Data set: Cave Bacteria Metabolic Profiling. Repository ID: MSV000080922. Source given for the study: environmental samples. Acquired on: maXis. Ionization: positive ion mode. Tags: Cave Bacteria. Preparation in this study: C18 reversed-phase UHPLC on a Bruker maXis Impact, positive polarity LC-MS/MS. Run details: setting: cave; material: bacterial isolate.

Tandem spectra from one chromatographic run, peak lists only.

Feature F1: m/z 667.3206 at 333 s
{622.027, 0.07}
{403.150, 0.03}
{293.111, 0.18}
{292.107, 0.80}
{265.115, 0.20}
{264.112, 1.00}
{213.067, 0.04}
{195.057, 0.04}
{185.072, 0.03}
{129.101, 0.03}

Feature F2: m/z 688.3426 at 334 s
{460.197, 0.22}
{363.144, 0.83}
{336.152, 0.24}
{335.149, 0.93}
{326.206, 0.20}
{268.071, 0.27}
{250.061, 0.14}
{229.155, 0.14}
{211.144, 0.61}
{183.149, 1.00}

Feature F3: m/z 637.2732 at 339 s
{437.193, 0.07}
{428.213, 0.06}
{312.258, 0.21}
{311.298, 0.07}
{311.257, 1.00}
{311.147, 0.06}
{163.146, 0.07}
{155.010, 0.09}
{137.131, 0.11}
{86.097, 0.06}

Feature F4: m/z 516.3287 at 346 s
{516.331, 0.46}
{473.281, 1.00}
{324.132, 0.27}
{275.094, 0.30}
{257.077, 0.31}
{199.206, 0.25}
{169.026, 0.63}
{133.086, 0.40}
{124.999, 0.74}
{110.070, 0.28}

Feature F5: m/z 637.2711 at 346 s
{447.248, 0.05}
{312.260, 0.15}
{311.257, 1.00}
{291.004, 0.04}
{234.979, 0.06}
{229.047, 0.08}
{211.037, 0.05}
{173.020, 0.05}
{155.011, 0.30}
{98.985, 0.11}

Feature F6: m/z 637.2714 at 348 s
{377.228, 0.06}
{312.261, 0.16}
{311.257, 1.00}
{309.014, 0.08}
{229.049, 0.10}
{211.036, 0.06}
{173.021, 0.07}
{155.011, 0.23}
{135.116, 0.10}
{98.982, 0.06}

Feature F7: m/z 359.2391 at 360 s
{359.240, 1.00}
{315.130, 0.04}
{314.128, 0.10}
{311.101, 0.04}
{213.066, 0.06}
{186.073, 0.04}
{185.113, 0.03}
{185.070, 0.29}
{167.060, 0.21}
{133.066, 0.05}

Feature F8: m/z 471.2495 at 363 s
{448.184, 0.11}
{447.180, 0.52}
{431.216, 1.00}
{429.171, 0.15}
{413.204, 0.12}
{351.250, 0.10}
{311.256, 0.51}
{228.977, 0.09}
{195.002, 0.18}
{136.932, 0.10}

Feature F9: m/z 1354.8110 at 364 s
{903.546, 0.03}
{454.281, 0.04}
{453.280, 0.23}
{452.277, 1.00}
{435.268, 0.03}
{434.266, 0.13}
{391.223, 0.02}
{312.260, 0.03}
{311.258, 0.19}
{216.062, 0.01}

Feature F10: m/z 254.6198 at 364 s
{226.942, 0.29}
{213.955, 0.50}
{196.940, 0.19}
{195.947, 1.00}
{188.925, 0.65}
{180.910, 0.57}
{170.914, 0.60}
{146.977, 0.28}
{136.929, 0.40}
{135.117, 0.20}

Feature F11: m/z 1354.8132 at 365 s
{903.543, 0.02}
{454.282, 0.04}
{453.278, 0.26}
{452.276, 1.00}
{435.266, 0.05}
{434.265, 0.18}
{391.222, 0.02}
{312.260, 0.04}
{311.257, 0.26}
{198.051, 0.02}

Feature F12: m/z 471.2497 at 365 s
{447.181, 0.29}
{432.217, 0.08}
{431.216, 1.00}
{429.168, 0.08}
{413.207, 0.17}
{351.247, 0.14}
{311.256, 0.45}
{299.256, 0.39}
{210.966, 0.08}
{195.002, 0.09}
